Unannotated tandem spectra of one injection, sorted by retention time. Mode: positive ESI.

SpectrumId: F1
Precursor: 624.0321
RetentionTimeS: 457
peak_mz: [331.954, 351.958, 393.969, 413.976, 415.971, 455.984, 475.991, 477.988, 540.004, 541.005, 558.014, 622.029, 624.032]
rel: [0.018, 0.014, 0.029, 0.020, 0.028, 0.022, 0.029, 0.046, 0.118, 0.019, 0.043, 1.000, 0.024]

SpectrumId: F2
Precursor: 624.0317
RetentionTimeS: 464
peak_mz: [331.951, 351.959, 393.970, 413.974, 415.970, 455.986, 475.991, 477.988, 540.005, 541.006, 558.015, 622.029, 624.032]
rel: [0.021, 0.010, 0.025, 0.020, 0.021, 0.028, 0.030, 0.050, 0.115, 0.016, 0.037, 1.000, 0.022]

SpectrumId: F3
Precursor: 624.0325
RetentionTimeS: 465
peak_mz: [331.953, 351.957, 393.968, 413.976, 415.970, 455.986, 475.992, 477.988, 540.004, 541.006, 558.015, 622.029, 624.032]
rel: [0.019, 0.011, 0.024, 0.019, 0.022, 0.026, 0.027, 0.055, 0.131, 0.019, 0.045, 1.000, 0.024]

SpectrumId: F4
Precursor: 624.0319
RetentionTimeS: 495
peak_mz: [289.944, 331.953, 351.959, 393.969, 413.975, 415.971, 455.984, 475.992, 477.988, 540.004, 541.006, 558.014, 622.029, 624.032]
rel: [0.013, 0.018, 0.011, 0.026, 0.018, 0.013, 0.026, 0.028, 0.043, 0.120, 0.018, 0.038, 1.000, 0.019]

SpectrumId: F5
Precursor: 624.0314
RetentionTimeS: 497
peak_mz: [289.942, 291.938, 331.952, 351.959, 393.968, 413.976, 415.970, 455.986, 457.981, 475.990, 477.987, 540.004, 541.006, 558.015, 622.028, 624.030]
rel: [0.011, 0.010, 0.019, 0.016, 0.030, 0.019, 0.017, 0.028, 0.011, 0.024, 0.052, 0.126, 0.020, 0.036, 1.000, 0.025]

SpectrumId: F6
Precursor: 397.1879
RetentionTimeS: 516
peak_mz: [97.971, 113.962, 115.958, 133.970, 135.954, 170.972, 237.894, 238.870, 247.934, 267.159, 277.958, 290.924, 298.968, 311.949, 316.978, 331.948, 333.950, 373.966]
rel: [0.272, 0.245, 1.000, 0.172, 0.170, 0.168, 0.213, 0.202, 0.247, 0.240, 0.163, 0.167, 0.199, 0.204, 0.180, 0.172, 0.162, 0.175]

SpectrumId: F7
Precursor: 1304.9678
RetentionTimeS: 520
peak_mz: [194.942, 467.160, 582.012, 682.960, 683.940, 685.940, 701.956, 702.958, 703.048, 703.956, 704.957, 711.951, 712.461, 713.953, 775.296, 909.239, 1040.467, 1304.978]
rel: [0.072, 0.088, 0.103, 0.080, 0.252, 0.195, 1.000, 0.149, 0.073, 0.387, 0.214, 0.204, 0.096, 0.292, 0.077, 0.087, 0.104, 0.254]

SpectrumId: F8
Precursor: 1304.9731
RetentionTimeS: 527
peak_mz: [507.228, 570.571, 599.415, 622.032, 676.937, 681.947, 683.944, 701.959, 702.959, 703.954, 704.948, 706.494, 710.171, 711.951, 713.942, 714.984, 1144.415, 1304.979]
rel: [0.043, 0.046, 0.044, 0.090, 0.043, 0.051, 0.082, 1.000, 0.200, 0.385, 0.084, 0.047, 0.048, 0.119, 0.082, 0.042, 0.043, 0.083]

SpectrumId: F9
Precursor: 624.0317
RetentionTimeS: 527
peak_mz: [331.953, 351.958, 393.969, 413.975, 415.972, 455.985, 475.991, 477.987, 540.004, 541.006, 558.015, 622.029, 624.031]
rel: [0.015, 0.014, 0.031, 0.019, 0.022, 0.030, 0.030, 0.050, 0.112, 0.016, 0.037, 1.000, 0.024]

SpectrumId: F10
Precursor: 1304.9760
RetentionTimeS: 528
peak_mz: [344.886, 602.014, 622.026, 681.813, 683.950, 684.940, 685.952, 701.958, 702.958, 703.124, 703.955, 704.956, 711.952, 712.949, 713.954, 754.415, 1249.838, 1304.963]
rel: [0.053, 0.045, 0.084, 0.045, 0.303, 0.044, 0.094, 1.000, 0.258, 0.050, 0.389, 0.122, 0.177, 0.056, 0.144, 0.050, 0.044, 0.087]

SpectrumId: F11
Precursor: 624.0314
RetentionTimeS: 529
peak_mz: [289.941, 331.951, 351.959, 393.968, 413.974, 415.971, 455.985, 475.993, 477.987, 540.005, 541.006, 558.014, 622.029, 624.032]
rel: [0.011, 0.017, 0.013, 0.030, 0.018, 0.015, 0.022, 0.033, 0.047, 0.122, 0.014, 0.041, 1.000, 0.019]

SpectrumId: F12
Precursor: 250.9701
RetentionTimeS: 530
peak_mz: [99.986, 111.085, 113.964, 115.959, 116.960, 117.964, 128.986, 132.905, 133.931, 133.969, 149.909, 151.096, 177.910, 185.931, 190.933, 191.002, 204.077, 208.879]
rel: [0.073, 0.070, 0.129, 1.000, 0.080, 0.075, 0.088, 0.074, 0.080, 0.239, 0.070, 0.074, 0.072, 0.122, 0.075, 0.078, 0.070, 0.078]

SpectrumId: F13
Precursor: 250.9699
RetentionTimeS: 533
peak_mz: [113.964, 114.961, 115.959, 116.959, 118.016, 131.969, 133.933, 133.969, 142.122, 152.930, 157.958, 167.925, 169.921, 177.899, 205.919, 208.949, 226.950, 245.865]
rel: [0.112, 0.087, 1.000, 0.103, 0.090, 0.079, 0.065, 0.245, 0.070, 0.078, 0.067, 0.067, 0.071, 0.073, 0.063, 0.129, 0.070, 0.071]

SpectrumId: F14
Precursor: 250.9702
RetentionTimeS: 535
peak_mz: [99.983, 110.997, 113.967, 114.962, 115.959, 116.003, 116.962, 133.970, 151.988, 153.981, 167.916, 184.963, 187.923, 193.922, 205.939, 226.959, 237.874, 247.958]
rel: [0.075, 0.068, 0.081, 0.093, 1.000, 0.070, 0.084, 0.299, 0.075, 0.070, 0.127, 0.075, 0.075, 0.070, 0.077, 0.071, 0.072, 0.073]

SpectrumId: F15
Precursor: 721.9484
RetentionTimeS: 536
peak_mz: [161.005, 347.820, 393.993, 408.791, 470.725, 488.986, 538.943, 556.621, 561.349, 596.168, 637.929, 644.005, 653.163, 681.971, 683.955, 701.959, 702.405, 702.977]
rel: [0.131, 0.127, 0.147, 0.152, 0.138, 0.156, 0.127, 0.136, 0.129, 0.134, 0.206, 0.240, 0.143, 0.274, 0.356, 1.000, 0.141, 0.147]

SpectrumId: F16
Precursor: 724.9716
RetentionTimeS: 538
peak_mz: [160.963, 398.777, 431.896, 470.056, 494.713, 519.337, 541.975, 582.022, 648.720, 652.061, 681.951, 683.952, 685.045, 685.958, 701.956, 702.959, 703.962, 713.941]
rel: [0.124, 0.120, 0.122, 0.118, 0.118, 0.177, 0.116, 0.232, 0.118, 0.141, 0.243, 0.291, 0.158, 0.188, 1.000, 0.348, 0.774, 0.240]

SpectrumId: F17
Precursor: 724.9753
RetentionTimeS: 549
peak_mz: [102.066, 102.091, 152.058, 402.781, 453.234, 470.923, 520.829, 602.017, 683.953, 684.130, 685.971, 701.600, 701.956, 702.956, 703.956, 704.962, 711.955, 713.954]
rel: [0.117, 0.121, 0.122, 0.121, 0.129, 0.105, 0.111, 0.131, 0.167, 0.107, 0.121, 0.105, 1.000, 0.172, 0.175, 0.138, 0.134, 0.136]

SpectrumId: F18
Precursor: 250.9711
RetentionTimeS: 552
peak_mz: [95.089, 112.964, 114.961, 115.958, 116.964, 118.992, 124.930, 133.970, 158.991, 162.132, 167.917, 187.134, 187.924, 192.880, 192.951, 202.991, 205.933, 224.993]
rel: [0.107, 0.092, 0.099, 1.000, 0.097, 0.092, 0.105, 0.415, 0.099, 0.095, 0.264, 0.107, 0.108, 0.087, 0.108, 0.087, 0.091, 0.094]

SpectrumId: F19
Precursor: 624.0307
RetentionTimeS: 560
peak_mz: [289.942, 331.951, 351.959, 393.968, 413.975, 415.970, 455.985, 475.993, 477.988, 540.005, 541.008, 558.015, 622.029, 624.031]
rel: [0.010, 0.017, 0.014, 0.030, 0.019, 0.023, 0.027, 0.025, 0.049, 0.119, 0.019, 0.044, 1.000, 0.022]

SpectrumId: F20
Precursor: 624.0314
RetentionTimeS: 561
peak_mz: [269.936, 289.941, 331.952, 351.958, 393.968, 413.974, 415.971, 455.985, 475.992, 477.988, 540.004, 541.006, 558.015, 622.029, 624.031]
rel: [0.011, 0.014, 0.020, 0.019, 0.035, 0.025, 0.023, 0.026, 0.035, 0.051, 0.130, 0.018, 0.045, 1.000, 0.023]

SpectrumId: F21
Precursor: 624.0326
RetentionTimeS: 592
peak_mz: [289.942, 331.953, 351.959, 393.969, 413.977, 415.971, 455.986, 457.981, 475.993, 477.987, 540.005, 541.006, 558.015, 622.029, 624.031]
rel: [0.011, 0.019, 0.013, 0.030, 0.020, 0.017, 0.024, 0.011, 0.026, 0.049, 0.122, 0.016, 0.052, 1.000, 0.022]

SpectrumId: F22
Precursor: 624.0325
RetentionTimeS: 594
peak_mz: [289.942, 331.951, 393.970, 413.976, 415.971, 455.986, 475.992, 477.989, 540.004, 541.006, 558.015, 622.029, 624.031]
rel: [0.012, 0.017, 0.027, 0.015, 0.018, 0.025, 0.026, 0.048, 0.104, 0.014, 0.041, 1.000, 0.023]

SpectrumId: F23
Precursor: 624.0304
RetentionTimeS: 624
peak_mz: [289.943, 331.952, 351.959, 393.969, 413.975, 415.972, 455.986, 475.992, 477.987, 540.004, 541.006, 558.016, 622.029, 624.033]
rel: [0.015, 0.017, 0.015, 0.035, 0.018, 0.024, 0.027, 0.034, 0.051, 0.125, 0.015, 0.042, 1.000, 0.028]

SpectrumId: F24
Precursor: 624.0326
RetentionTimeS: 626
peak_mz: [269.936, 289.942, 291.938, 331.952, 351.959, 393.970, 413.977, 415.972, 455.985, 457.983, 475.992, 477.989, 540.005, 541.006, 558.015, 622.029, 624.032]
rel: [0.013, 0.017, 0.010, 0.024, 0.027, 0.035, 0.030, 0.027, 0.038, 0.011, 0.032, 0.058, 0.136, 0.027, 0.047, 1.000, 0.024]

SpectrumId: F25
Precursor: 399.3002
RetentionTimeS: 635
peak_mz: [115.960, 117.957, 126.964, 128.963, 133.964, 141.998, 175.003, 177.987, 184.088, 187.003, 194.168, 207.047, 217.104, 287.089, 313.939, 334.830, 373.965, 399.300]
rel: [0.065, 0.110, 0.051, 0.033, 0.033, 0.032, 0.058, 0.037, 0.036, 0.034, 0.042, 0.032, 0.062, 0.035, 0.061, 0.033, 0.047, 1.000]

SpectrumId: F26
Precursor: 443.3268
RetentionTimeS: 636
peak_mz: [126.987, 167.070, 182.017, 200.986, 201.019, 227.859, 231.016, 261.149, 268.294, 268.851, 271.108, 277.107, 316.152, 351.189, 355.194, 397.709, 399.312, 443.325]
rel: [0.047, 0.053, 0.061, 0.057, 0.049, 0.045, 0.047, 0.102, 0.072, 0.048, 0.050, 0.047, 0.050, 0.051, 0.056, 0.068, 0.053, 1.000]

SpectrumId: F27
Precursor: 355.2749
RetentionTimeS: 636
peak_mz: [133.925, 139.103, 156.078, 167.098, 172.084, 199.001, 219.977, 231.882, 236.894, 243.108, 251.857, 257.798, 259.060, 289.798, 314.193, 328.817, 339.216, 355.275]
rel: [0.087, 0.081, 0.079, 0.091, 0.076, 0.079, 0.079, 0.085, 0.087, 0.081, 0.096, 0.094, 0.094, 0.097, 0.084, 0.084, 0.115, 1.000]

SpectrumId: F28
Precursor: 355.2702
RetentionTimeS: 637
peak_mz: [91.050, 145.057, 150.075, 151.931, 157.006, 159.092, 170.151, 185.003, 230.143, 236.016, 254.133, 260.802, 270.839, 271.169, 296.281, 311.229, 340.164, 355.269]
rel: [0.072, 0.076, 0.075, 0.066, 0.085, 0.073, 0.070, 0.066, 0.076, 0.066, 0.068, 0.072, 0.078, 0.093, 0.072, 0.070, 0.080, 1.000]

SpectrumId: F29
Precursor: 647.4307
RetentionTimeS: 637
peak_mz: [101.060, 121.070, 133.098, 144.073, 147.095, 177.104, 199.195, 207.124, 221.151, 226.217, 301.125, 332.784, 519.291, 579.831, 644.076, 644.502, 645.466, 647.436]
rel: [0.107, 0.118, 0.147, 0.125, 0.142, 0.138, 0.182, 0.102, 0.103, 0.109, 0.100, 0.105, 0.102, 0.100, 0.123, 0.113, 0.233, 1.000]

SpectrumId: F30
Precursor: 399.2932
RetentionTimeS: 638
peak_mz: [98.961, 106.039, 115.959, 117.956, 131.971, 133.969, 164.965, 171.006, 176.982, 183.045, 187.018, 220.100, 276.875, 287.940, 296.287, 311.292, 335.371, 399.292]
rel: [0.110, 0.101, 0.215, 0.268, 0.142, 0.105, 0.101, 0.103, 0.116, 0.110, 0.102, 0.101, 0.152, 0.101, 0.106, 0.113, 0.103, 1.000]

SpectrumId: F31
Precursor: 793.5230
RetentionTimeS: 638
peak_mz: [177.104, 213.158, 217.108, 229.207, 257.240, 272.103, 272.188, 273.235, 294.190, 325.127, 350.272, 416.767, 435.195, 554.347, 746.459, 790.518, 791.573, 793.525]
rel: [0.138, 0.115, 0.101, 0.132, 0.119, 0.102, 0.121, 0.122, 0.107, 0.108, 0.116, 0.105, 0.105, 0.104, 0.112, 0.135, 0.119, 1.000]

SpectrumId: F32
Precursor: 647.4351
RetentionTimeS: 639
peak_mz: [102.065, 133.080, 166.082, 170.003, 199.200, 202.114, 218.087, 303.190, 311.095, 321.229, 351.238, 519.321, 610.922, 615.347, 645.385, 645.481, 645.719, 647.442]
rel: [0.076, 0.102, 0.056, 0.046, 0.061, 0.047, 0.066, 0.046, 0.044, 0.062, 0.074, 0.046, 0.043, 0.043, 0.046, 0.055, 0.060, 1.000]

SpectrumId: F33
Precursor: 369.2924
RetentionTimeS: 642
peak_mz: [113.963, 126.992, 134.974, 141.021, 143.968, 144.995, 159.120, 173.071, 176.982, 177.975, 186.978, 191.019, 204.005, 237.122, 288.237, 300.197, 345.238, 369.292]
rel: [0.122, 0.113, 0.185, 0.111, 0.109, 0.133, 0.133, 0.176, 0.111, 0.144, 0.151, 0.111, 0.147, 0.118, 0.122, 0.116, 0.111, 1.000]

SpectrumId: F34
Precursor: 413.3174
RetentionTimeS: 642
peak_mz: [110.104, 116.052, 131.008, 131.961, 134.063, 147.110, 181.062, 184.008, 184.985, 211.147, 212.052, 212.892, 229.965, 310.311, 330.192, 356.767, 411.345, 413.320]
rel: [0.070, 0.107, 0.065, 0.068, 0.078, 0.066, 0.105, 0.069, 0.069, 0.082, 0.072, 0.070, 0.078, 0.083, 0.072, 0.085, 0.081, 1.000]

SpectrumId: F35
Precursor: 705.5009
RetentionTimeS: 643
peak_mz: [133.083, 141.162, 144.076, 162.118, 175.129, 177.111, 199.093, 199.200, 211.086, 221.117, 221.162, 309.281, 487.791, 495.249, 582.709, 702.459, 703.945, 705.502]
rel: [0.140, 0.152, 0.064, 0.063, 0.076, 0.104, 0.063, 0.071, 0.066, 0.070, 0.063, 0.064, 0.064, 0.069, 0.063, 0.071, 0.076, 1.000]

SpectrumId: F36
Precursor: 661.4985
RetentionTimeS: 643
peak_mz: [117.093, 118.097, 134.096, 155.101, 161.122, 166.096, 177.117, 205.144, 221.169, 387.259, 401.261, 495.273, 639.120, 658.798, 659.124, 659.430, 659.928, 661.499]
rel: [0.044, 0.039, 0.046, 0.056, 0.046, 0.043, 0.050, 0.048, 0.052, 0.043, 0.043, 0.040, 0.039, 0.052, 0.040, 0.070, 0.042, 1.000]

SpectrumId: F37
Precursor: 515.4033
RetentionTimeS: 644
peak_mz: [134.091, 139.002, 144.982, 153.055, 158.970, 172.114, 199.060, 214.068, 265.062, 272.154, 272.945, 322.274, 487.322, 496.103, 497.366, 512.401, 513.431, 515.403]
rel: [0.052, 0.053, 0.053, 0.054, 0.067, 0.055, 0.068, 0.059, 0.054, 0.083, 0.053, 0.053, 0.062, 0.064, 0.054, 0.114, 0.083, 1.000]

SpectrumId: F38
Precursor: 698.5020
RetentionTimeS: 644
peak_mz: [134.093, 142.171, 146.097, 177.116, 190.019, 193.120, 199.101, 199.211, 221.140, 272.205, 329.211, 330.244, 355.070, 387.245, 695.487, 696.489, 696.561, 698.504]
rel: [0.062, 0.099, 0.060, 0.058, 0.058, 0.062, 0.064, 0.063, 0.086, 0.086, 0.073, 0.059, 0.065, 0.063, 0.124, 0.059, 0.083, 1.000]

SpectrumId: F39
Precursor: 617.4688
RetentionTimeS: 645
peak_mz: [117.093, 133.090, 141.167, 199.093, 317.198, 331.957, 349.966, 387.236, 413.974, 455.992, 476.001, 477.998, 494.007, 540.014, 558.032, 615.399, 615.893, 617.469]
rel: [0.033, 0.034, 0.029, 0.041, 0.034, 0.080, 0.034, 0.030, 0.037, 0.033, 0.029, 0.055, 0.032, 0.108, 0.047, 0.051, 0.076, 1.000]

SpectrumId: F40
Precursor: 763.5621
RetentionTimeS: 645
peak_mz: [103.076, 133.088, 141.168, 173.121, 175.135, 177.113, 199.098, 199.210, 243.234, 308.228, 317.194, 323.886, 417.258, 698.484, 717.147, 761.530, 761.596, 763.563]
rel: [0.038, 0.041, 0.073, 0.071, 0.048, 0.065, 0.042, 0.061, 0.048, 0.052, 0.039, 0.040, 0.040, 0.073, 0.044, 0.041, 0.040, 1.000]

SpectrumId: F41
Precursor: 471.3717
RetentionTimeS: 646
peak_mz: [115.963, 139.035, 147.044, 213.014, 221.038, 221.931, 228.124, 229.228, 231.055, 235.119, 287.183, 301.930, 367.669, 370.682, 433.166, 469.322, 469.387, 471.371]
rel: [0.093, 0.081, 0.076, 0.078, 0.085, 0.079, 0.235, 0.092, 0.074, 0.095, 0.131, 0.080, 0.081, 0.081, 0.075, 0.102, 0.090, 1.000]

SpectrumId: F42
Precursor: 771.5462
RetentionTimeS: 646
peak_mz: [117.090, 133.086, 141.166, 147.101, 157.125, 166.090, 177.114, 180.041, 260.196, 264.211, 272.199, 301.174, 311.212, 315.240, 431.263, 769.517, 769.563, 771.545]
rel: [0.096, 0.131, 0.137, 0.069, 0.097, 0.090, 0.069, 0.064, 0.065, 0.114, 0.087, 0.067, 0.078, 0.067, 0.076, 0.064, 0.159, 1.000]

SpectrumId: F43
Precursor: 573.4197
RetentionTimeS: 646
peak_mz: [103.075, 133.086, 144.071, 147.101, 173.101, 187.106, 195.120, 205.012, 221.154, 315.195, 436.503, 476.847, 481.264, 566.434, 570.714, 571.361, 571.854, 573.420]
rel: [0.015, 0.028, 0.017, 0.023, 0.018, 0.017, 0.015, 0.016, 0.019, 0.016, 0.015, 0.016, 0.016, 0.020, 0.025, 0.082, 0.026, 1.000]

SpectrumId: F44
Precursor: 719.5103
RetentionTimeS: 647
peak_mz: [103.070, 104.077, 117.090, 141.161, 155.093, 166.085, 177.109, 221.161, 272.191, 286.210, 601.410, 654.443, 692.943, 716.797, 717.127, 717.467, 717.806, 719.511]
rel: [0.032, 0.035, 0.051, 0.046, 0.057, 0.037, 0.030, 0.039, 0.040, 0.033, 0.030, 0.030, 0.029, 0.068, 0.087, 0.097, 0.049, 1.000]

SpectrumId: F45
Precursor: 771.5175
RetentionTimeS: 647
peak_mz: [103.075, 117.090, 133.083, 141.161, 161.115, 175.130, 177.108, 199.201, 242.178, 257.182, 285.163, 287.199, 302.206, 317.183, 331.210, 431.245, 769.528, 771.518]
rel: [0.151, 0.206, 0.155, 0.096, 0.090, 0.101, 0.203, 0.170, 0.092, 0.089, 0.086, 0.091, 0.086, 0.095, 0.102, 0.107, 0.158, 1.000]

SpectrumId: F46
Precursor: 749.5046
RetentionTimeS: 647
peak_mz: [133.082, 134.085, 141.159, 168.109, 177.108, 199.088, 199.199, 223.134, 242.178, 267.827, 332.251, 447.251, 746.144, 746.476, 747.456, 747.510, 747.800, 749.503]
rel: [0.112, 0.048, 0.077, 0.047, 0.073, 0.089, 0.087, 0.060, 0.047, 0.047, 0.056, 0.056, 0.061, 0.046, 0.168, 0.092, 0.087, 1.000]

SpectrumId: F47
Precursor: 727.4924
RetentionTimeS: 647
peak_mz: [117.088, 131.105, 133.083, 141.159, 175.132, 177.109, 184.114, 199.090, 233.170, 258.243, 287.172, 653.360, 683.094, 685.418, 686.428, 724.551, 725.413, 727.489]
rel: [0.077, 0.079, 0.209, 0.181, 0.093, 0.155, 0.085, 0.071, 0.083, 0.075, 0.077, 0.069, 0.078, 0.263, 0.150, 0.069, 0.063, 1.000]

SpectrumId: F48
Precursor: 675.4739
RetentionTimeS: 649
peak_mz: [117.088, 124.077, 133.080, 141.159, 147.095, 175.127, 177.103, 188.099, 191.120, 199.081, 233.164, 257.234, 265.152, 331.203, 373.220, 396.306, 673.440, 675.474]
rel: [0.031, 0.040, 0.036, 0.048, 0.031, 0.031, 0.044, 0.040, 0.030, 0.025, 0.036, 0.024, 0.023, 0.037, 0.027, 0.023, 0.036, 1.000]

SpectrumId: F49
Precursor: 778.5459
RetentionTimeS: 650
peak_mz: [117.091, 133.089, 141.162, 151.085, 175.129, 177.112, 199.207, 215.202, 221.139, 228.169, 257.247, 274.247, 321.238, 359.325, 517.839, 775.187, 775.602, 778.553]
rel: [0.059, 0.035, 0.040, 0.046, 0.050, 0.056, 0.037, 0.058, 0.034, 0.052, 0.047, 0.045, 0.035, 0.034, 0.043, 0.109, 0.040, 1.000]

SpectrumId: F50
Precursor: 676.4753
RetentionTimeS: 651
peak_mz: [117.090, 133.086, 144.077, 161.119, 177.114, 199.213, 221.135, 243.232, 329.190, 331.214, 417.266, 475.289, 673.426, 673.793, 674.101, 674.437, 674.769, 676.472]
rel: [0.036, 0.072, 0.057, 0.031, 0.049, 0.040, 0.051, 0.030, 0.031, 0.036, 0.033, 0.030, 0.071, 0.031, 0.094, 0.131, 0.103, 1.000]

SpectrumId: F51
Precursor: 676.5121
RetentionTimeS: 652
peak_mz: [103.079, 133.093, 141.169, 173.099, 177.122, 179.151, 199.105, 199.214, 205.151, 234.187, 257.255, 317.209, 417.262, 673.535, 674.144, 674.479, 674.811, 676.513]
rel: [0.057, 0.087, 0.051, 0.038, 0.045, 0.042, 0.048, 0.061, 0.067, 0.038, 0.036, 0.041, 0.045, 0.057, 0.105, 0.097, 0.125, 1.000]

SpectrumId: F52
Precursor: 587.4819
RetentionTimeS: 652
peak_mz: [117.097, 133.091, 141.168, 147.110, 177.123, 190.135, 195.137, 284.308, 373.242, 419.252, 426.852, 554.882, 558.046, 563.382, 584.487, 584.762, 585.492, 587.483]
rel: [0.028, 0.027, 0.017, 0.020, 0.015, 0.016, 0.019, 0.016, 0.020, 0.017, 0.015, 0.017, 0.016, 0.016, 0.028, 0.025, 0.017, 1.000]

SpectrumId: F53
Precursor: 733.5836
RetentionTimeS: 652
peak_mz: [102.073, 117.097, 133.092, 141.171, 173.105, 199.106, 219.168, 221.157, 243.241, 250.200, 265.204, 315.309, 329.213, 591.401, 731.533, 731.601, 731.865, 733.586]
rel: [0.068, 0.047, 0.055, 0.059, 0.031, 0.031, 0.039, 0.031, 0.029, 0.031, 0.036, 0.030, 0.033, 0.033, 0.051, 0.052, 0.049, 1.000]

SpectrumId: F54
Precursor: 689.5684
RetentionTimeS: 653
peak_mz: [117.100, 131.097, 131.120, 133.097, 141.173, 166.099, 175.145, 177.126, 199.106, 199.165, 199.221, 229.233, 236.188, 621.457, 686.492, 687.511, 687.844, 689.569]
rel: [0.026, 0.025, 0.027, 0.074, 0.058, 0.025, 0.027, 0.053, 0.035, 0.030, 0.036, 0.024, 0.026, 0.026, 0.033, 0.062, 0.051, 1.000]

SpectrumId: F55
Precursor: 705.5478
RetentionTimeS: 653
peak_mz: [117.100, 141.175, 151.095, 166.102, 175.144, 177.123, 317.213, 389.241, 447.333, 658.824, 702.195, 702.521, 702.860, 703.200, 703.514, 703.590, 703.855, 705.547]
rel: [0.089, 0.081, 0.047, 0.045, 0.102, 0.096, 0.056, 0.074, 0.051, 0.049, 0.178, 0.101, 0.110, 0.135, 0.089, 0.097, 0.048, 1.000]

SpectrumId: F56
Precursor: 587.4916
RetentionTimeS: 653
peak_mz: [103.081, 133.098, 141.175, 175.145, 188.116, 232.146, 265.182, 276.181, 279.218, 282.206, 284.290, 313.221, 389.282, 481.353, 558.050, 584.501, 585.500, 587.492]
rel: [0.069, 0.068, 0.045, 0.052, 0.054, 0.039, 0.043, 0.042, 0.039, 0.042, 0.039, 0.041, 0.043, 0.039, 0.102, 0.058, 0.064, 1.000]

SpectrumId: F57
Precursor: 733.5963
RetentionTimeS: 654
peak_mz: [117.100, 133.099, 141.174, 144.087, 147.113, 158.103, 175.144, 177.127, 199.172, 199.218, 219.173, 221.150, 228.191, 367.290, 382.283, 648.481, 687.515, 733.595]
rel: [0.156, 0.135, 0.226, 0.090, 0.097, 0.095, 0.090, 0.217, 0.095, 0.134, 0.087, 0.087, 0.120, 0.091, 0.100, 0.085, 0.093, 1.000]

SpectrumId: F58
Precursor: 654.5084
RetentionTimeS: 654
peak_mz: [117.099, 133.096, 147.112, 166.102, 177.125, 199.214, 273.206, 317.217, 345.213, 453.382, 547.379, 621.462, 651.578, 652.490, 652.558, 652.611, 652.827, 654.510]
rel: [0.073, 0.093, 0.056, 0.064, 0.074, 0.071, 0.046, 0.071, 0.062, 0.053, 0.046, 0.063, 0.051, 0.091, 0.088, 0.118, 0.062, 1.000]

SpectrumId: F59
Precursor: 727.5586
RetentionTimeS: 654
peak_mz: [103.083, 117.098, 131.079, 133.095, 141.173, 161.127, 177.123, 188.115, 191.143, 199.219, 210.133, 265.203, 395.345, 431.295, 685.483, 686.487, 725.537, 727.558]
rel: [0.045, 0.041, 0.039, 0.042, 0.097, 0.048, 0.057, 0.043, 0.040, 0.040, 0.047, 0.050, 0.045, 0.039, 0.072, 0.046, 0.052, 1.000]

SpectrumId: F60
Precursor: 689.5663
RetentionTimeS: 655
peak_mz: [133.094, 141.172, 147.112, 177.124, 228.188, 233.189, 235.193, 283.274, 301.246, 317.212, 331.228, 445.311, 686.485, 687.179, 687.507, 687.582, 687.845, 689.566]
rel: [0.095, 0.214, 0.067, 0.123, 0.070, 0.089, 0.063, 0.063, 0.062, 0.112, 0.090, 0.064, 0.064, 0.070, 0.242, 0.095, 0.366, 1.000]

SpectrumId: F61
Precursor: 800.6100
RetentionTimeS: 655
peak_mz: [117.100, 124.092, 133.096, 157.171, 191.140, 199.108, 215.217, 223.174, 229.228, 243.190, 250.202, 316.245, 317.213, 331.233, 345.247, 549.348, 742.207, 800.612]
rel: [0.038, 0.068, 0.052, 0.049, 0.061, 0.085, 0.039, 0.038, 0.045, 0.043, 0.058, 0.050, 0.056, 0.055, 0.040, 0.040, 0.053, 1.000]

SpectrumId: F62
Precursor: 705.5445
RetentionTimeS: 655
peak_mz: [102.075, 117.098, 133.094, 199.218, 200.226, 214.169, 257.217, 387.268, 552.372, 553.923, 577.357, 670.494, 702.178, 702.524, 702.852, 703.189, 703.583, 705.544]
rel: [0.102, 0.075, 0.108, 0.076, 0.077, 0.070, 0.060, 0.088, 0.096, 0.060, 0.061, 0.062, 0.124, 0.262, 0.093, 0.157, 0.332, 1.000]

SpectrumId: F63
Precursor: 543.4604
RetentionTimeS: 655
peak_mz: [126.030, 133.093, 141.033, 146.053, 171.195, 177.128, 243.195, 272.163, 317.209, 331.238, 333.212, 375.244, 517.367, 539.501, 541.471, 541.485, 541.743, 543.461]
rel: [0.037, 0.050, 0.038, 0.038, 0.038, 0.047, 0.036, 0.060, 0.049, 0.049, 0.037, 0.037, 0.051, 0.037, 0.040, 0.038, 0.088, 1.000]

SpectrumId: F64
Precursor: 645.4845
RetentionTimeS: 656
peak_mz: [117.090, 133.084, 144.078, 151.082, 166.086, 177.109, 191.122, 250.190, 317.191, 495.312, 513.370, 519.327, 533.330, 557.336, 621.417, 643.436, 643.767, 645.486]
rel: [0.065, 0.060, 0.037, 0.035, 0.052, 0.072, 0.045, 0.034, 0.053, 0.048, 0.030, 0.030, 0.030, 0.030, 0.032, 0.134, 0.084, 1.000]

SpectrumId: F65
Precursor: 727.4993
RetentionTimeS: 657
peak_mz: [117.090, 124.082, 133.084, 177.110, 191.124, 199.091, 199.123, 199.206, 206.143, 233.174, 265.186, 317.190, 503.320, 679.448, 685.427, 686.432, 725.579, 727.499]
rel: [0.061, 0.041, 0.078, 0.048, 0.044, 0.034, 0.051, 0.038, 0.036, 0.044, 0.035, 0.043, 0.033, 0.041, 0.062, 0.036, 0.035, 1.000]

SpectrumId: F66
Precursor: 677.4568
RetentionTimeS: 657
peak_mz: [103.074, 115.071, 117.089, 133.084, 141.163, 177.116, 199.202, 233.170, 235.150, 243.178, 286.213, 317.187, 331.199, 431.251, 563.370, 674.451, 675.476, 677.458]
rel: [0.040, 0.034, 0.085, 0.040, 0.067, 0.072, 0.046, 0.040, 0.041, 0.042, 0.038, 0.045, 0.036, 0.034, 0.036, 0.039, 0.071, 1.000]

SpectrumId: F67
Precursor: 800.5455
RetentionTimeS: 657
peak_mz: [133.085, 141.161, 151.081, 161.114, 177.112, 195.105, 199.096, 199.201, 235.171, 250.177, 331.211, 417.241, 431.258, 475.278, 776.497, 798.557, 798.865, 800.549]
rel: [0.072, 0.076, 0.060, 0.060, 0.056, 0.059, 0.063, 0.083, 0.111, 0.060, 0.085, 0.058, 0.059, 0.060, 0.064, 0.098, 0.058, 1.000]

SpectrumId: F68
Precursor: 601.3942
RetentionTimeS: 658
peak_mz: [117.076, 133.072, 137.037, 141.146, 146.075, 171.154, 177.092, 191.104, 221.113, 273.210, 331.174, 447.205, 447.234, 563.314, 574.339, 599.668, 601.396]
rel: [0.034, 0.054, 0.023, 0.027, 0.027, 0.025, 0.065, 0.038, 0.029, 0.029, 0.031, 0.034, 0.040, 0.028, 0.029, 0.030, 1.000]

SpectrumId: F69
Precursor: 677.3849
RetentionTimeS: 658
peak_mz: [141.147, 153.032, 177.093, 188.080, 199.182, 235.127, 250.156, 255.193, 417.204, 431.214, 444.744, 447.242, 526.279, 561.330, 563.307, 673.704, 675.420, 677.387]
rel: [0.061, 0.046, 0.137, 0.046, 0.070, 0.041, 0.067, 0.041, 0.076, 0.060, 0.041, 0.043, 0.047, 0.043, 0.047, 0.049, 0.109, 1.000]

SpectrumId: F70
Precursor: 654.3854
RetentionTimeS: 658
peak_mz: [102.055, 103.063, 117.080, 124.066, 133.072, 165.085, 166.074, 175.112, 177.093, 199.179, 204.062, 210.093, 257.216, 272.165, 323.196, 330.195, 459.245, 654.386]
rel: [0.059, 0.069, 0.071, 0.064, 0.083, 0.056, 0.098, 0.052, 0.099, 0.051, 0.059, 0.057, 0.047, 0.049, 0.048, 0.058, 0.060, 1.000]

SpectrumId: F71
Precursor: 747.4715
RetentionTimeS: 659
peak_mz: [133.071, 141.148, 161.096, 175.112, 177.092, 191.105, 199.070, 199.182, 257.183, 257.217, 260.204, 331.168, 345.184, 743.918, 744.412, 745.416, 745.755, 747.472]
rel: [0.122, 0.086, 0.091, 0.107, 0.234, 0.085, 0.089, 0.148, 0.103, 0.185, 0.088, 0.093, 0.097, 0.214, 0.185, 0.117, 0.128, 1.000]

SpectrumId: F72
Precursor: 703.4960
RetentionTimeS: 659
peak_mz: [117.086, 133.078, 141.159, 144.070, 177.101, 199.195, 221.129, 221.153, 228.161, 231.128, 294.193, 373.211, 475.259, 699.950, 700.447, 700.946, 701.445, 703.499]
rel: [0.043, 0.068, 0.047, 0.045, 0.052, 0.080, 0.044, 0.057, 0.037, 0.040, 0.036, 0.037, 0.037, 0.147, 0.099, 0.096, 0.050, 1.000]

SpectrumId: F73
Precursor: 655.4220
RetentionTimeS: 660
peak_mz: [133.079, 147.094, 175.125, 177.101, 199.088, 210.106, 227.112, 228.160, 269.133, 308.206, 331.190, 359.187, 445.265, 559.368, 653.435, 653.528, 653.736, 655.421]
rel: [0.076, 0.052, 0.039, 0.035, 0.036, 0.034, 0.040, 0.038, 0.037, 0.039, 0.047, 0.035, 0.035, 0.039, 0.108, 0.053, 0.063, 1.000]

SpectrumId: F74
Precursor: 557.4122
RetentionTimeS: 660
peak_mz: [133.079, 158.034, 177.104, 180.094, 184.096, 208.104, 212.146, 247.031, 251.050, 339.214, 366.020, 445.784, 489.866, 506.315, 554.356, 555.373, 555.429, 557.412]
rel: [0.048, 0.022, 0.022, 0.025, 0.022, 0.028, 0.021, 0.022, 0.021, 0.025, 0.031, 0.021, 0.024, 0.028, 0.021, 0.028, 0.028, 1.000]

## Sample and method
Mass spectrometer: maXis
Method: aqueous extract, maXis
Run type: blank
Title: Human dataset
Accession: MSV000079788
